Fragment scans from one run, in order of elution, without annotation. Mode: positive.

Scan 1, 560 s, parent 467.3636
# m/e,INTENSITY
151.108,186
203.073,429
226.961,600
315.291,357
331.004,529
378.155,400
400.192,700
414.768,86
425.817,514
428.878,586
429.367,1000
430.380,443
447.400,471
448.229,329
465.264,486
465.385,343

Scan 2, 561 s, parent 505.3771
# m/e,INTENSITY
87.943,549
95.048,745
117.943,863
201.949,863
270.258,804
300.964,627
320.857,608
378.047,235
388.854,627
435.278,588
437.182,1000
437.390,431
438.369,902
439.161,569
456.845,588
462.350,529
463.390,765
465.380,549
467.340,588
499.852,451
502.347,667
502.384,549
502.842,902
503.328,824
503.360,765
503.445,588
503.820,529

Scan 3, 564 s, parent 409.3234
# m/e,INTENSITY
186.795,125
216.748,92
242.913,99
252.874,161
315.039,99
364.276,92
369.763,106
409.328,1000

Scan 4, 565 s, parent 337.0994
# m/e,INTENSITY
109.855,1000
111.117,720
125.097,702
125.132,895
146.996,720
236.118,720
259.853,474
303.301,597
311.080,632
319.182,790
321.303,632
335.205,474

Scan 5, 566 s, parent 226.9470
# m/e,INTENSITY
90.973,171
126.962,58
142.991,109
143.964,105
145.955,113
158.965,1000
160.968,127
169.093,156
171.981,47
184.992,160
185.095,146
196.090,171
225.113,153
226.949,146

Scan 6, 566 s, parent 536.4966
# m/e,INTENSITY
110.101,551
158.965,694
215.787,1000
226.950,735
262.238,530
262.277,530
263.235,674
263.865,122
270.259,775
280.258,632
281.262,837
298.263,938
299.272,653
318.267,816
332.908,449
336.926,755
365.138,837
423.353,510
460.768,510
471.143,674
495.363,979
498.771,265
513.281,877
518.494,653
519.478,469
533.363,694
533.415,938
533.750,816

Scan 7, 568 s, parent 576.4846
# m/e,INTENSITY
226.948,396
242.922,317
263.262,475
275.025,604
310.901,356
340.958,653
366.026,267
381.353,307
408.245,366
415.767,406
417.323,307
430.915,356
505.400,396
513.017,347
518.953,307
534.704,347
535.377,673
535.598,277
536.353,277
536.390,347
541.348,376
553.389,347
554.402,327
573.076,366
573.392,614
574.411,604
574.506,416
576.485,1000

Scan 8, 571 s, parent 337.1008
# m/e,INTENSITY
156.131,92
170.155,43
179.028,126
197.024,108
200.862,92
314.878,96
330.917,92
334.035,63
337.106,1000

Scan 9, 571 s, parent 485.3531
# m/e,INTENSITY
205.112,134
214.053,331
226.961,213
271.858,197
449.073,331
450.225,386
464.446,323
468.443,173
483.239,283
483.270,299
485.357,1000

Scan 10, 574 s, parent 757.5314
# m/e,INTENSITY
198.948,215
200.028,254
216.922,221
226.953,1000
228.027,215
434.913,254
466.300,237
489.864,271
500.916,265
570.904,199
620.437,199
687.447,237
711.103,227
714.467,326
716.789,221
719.471,204
725.007,204
732.481,221
733.478,309
734.125,243
736.818,293
738.500,282
753.783,260
753.994,227
754.197,337
754.508,221
755.512,276
756.009,431

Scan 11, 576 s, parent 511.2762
# m/e,INTENSITY
113.003,79
124.897,202
142.938,1000
143.941,185
144.939,219
145.063,107
226.953,590
242.925,326
306.900,270
313.296,253
378.909,152
381.323,253
383.319,135
386.846,191
442.905,135
457.840,208
464.795,169
465.422,90
469.355,303
470.317,208
471.729,208
481.305,191
493.277,107
507.950,141
508.399,236
509.203,79
509.589,141
511.279,461

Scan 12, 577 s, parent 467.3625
# m/e,INTENSITY
158.960,846
190.016,666
393.336,333
464.787,333
465.177,769
465.319,1000
465.658,513

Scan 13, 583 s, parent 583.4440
# m/e,INTENSITY
126.933,80
226.948,125
242.921,106
244.952,129
279.171,113
298.276,164
308.880,80
362.937,135
378.905,103
379.910,96
439.335,135
470.943,87
534.356,84
561.543,148
568.517,77
575.481,122
580.381,119
580.712,35
580.798,35
580.870,138
581.052,132
581.393,135
581.710,77
581.892,116
583.451,1000

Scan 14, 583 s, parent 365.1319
# m/e,INTENSITY
131.129,55
143.900,33
158.964,44
159.973,35
176.020,42
226.952,250
229.046,35
229.287,34
243.105,31
244.099,33
245.972,33
252.865,39
255.034,28
291.077,49
301.951,30
361.206,24
363.161,48
363.231,36
365.136,1000

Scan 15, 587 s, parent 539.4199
# m/e,INTENSITY
158.961,574
173.151,319
211.848,787
226.960,510
270.965,787
336.932,744
392.402,574
404.895,468
469.338,978
470.369,723
470.749,149
515.903,915
528.479,659
531.159,340
536.350,277
536.415,404
536.590,787
537.226,638
537.376,1000
537.646,234

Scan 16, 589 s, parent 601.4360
# m/e,INTENSITY
164.169,347
178.851,247
199.040,207
226.952,420
227.954,207
263.126,307
284.269,233
289.135,273
294.756,220
296.937,267
318.173,260
362.930,687
374.301,240
430.920,220
432.930,360
463.882,293
538.338,273
557.312,260
598.399,427
598.525,267
598.910,260
599.276,420
599.406,340
599.446,300
599.509,213
599.768,227
599.913,220
601.439,1000

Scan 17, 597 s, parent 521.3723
# m/e,INTENSITY
175.916,534
202.106,658
235.958,69
278.894,260
294.943,534
298.330,219
317.892,493
340.937,69
362.916,1000
366.128,411
381.326,507
403.477,302
430.914,233
433.082,274
467.790,219
479.328,726
489.407,315
495.267,521
501.198,397
518.051,384
519.229,343
519.462,493

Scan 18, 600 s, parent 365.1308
# m/e,INTENSITY
140.077,208
160.109,279
224.097,227
226.951,188
242.925,221
365.136,1000

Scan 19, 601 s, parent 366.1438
# m/e,INTENSITY
75.064,431
147.857,863
204.015,569
226.118,196
230.162,1000
300.918,628
323.951,608
360.159,372
364.235,372
366.146,687

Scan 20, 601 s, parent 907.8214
# m/e,INTENSITY
226.947,485
242.925,379
282.908,437
349.266,311
362.923,1000
424.900,417
430.903,262
430.932,243
628.821,359
770.864,427
829.789,408
844.665,49
857.986,272
863.253,233
883.783,330
888.285,281
897.670,155
905.373,262

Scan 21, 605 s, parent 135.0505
# m/e,INTENSITY
92.007,369
97.959,539
106.932,385
113.011,331
114.957,546
115.963,623
117.960,362
121.089,285
133.106,385
135.052,1000

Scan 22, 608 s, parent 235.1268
# m/e,INTENSITY
152.943,694
154.971,755
180.115,857
196.002,306
209.006,735
214.909,836
215.028,673
217.930,775
228.029,1000
232.921,592
233.076,898

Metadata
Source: Homo sapiens
MS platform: maXis
Study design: Skin swabs from many body sites of two healthy volunteers were analysed by LC-MS/MS to map the molecular composition of the skin surface in 3D. Beauty products used by the subjects and blanks are also included.
Extract: ethanol-water (1:1)
Material: skin swab
Clinical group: healthy
Method: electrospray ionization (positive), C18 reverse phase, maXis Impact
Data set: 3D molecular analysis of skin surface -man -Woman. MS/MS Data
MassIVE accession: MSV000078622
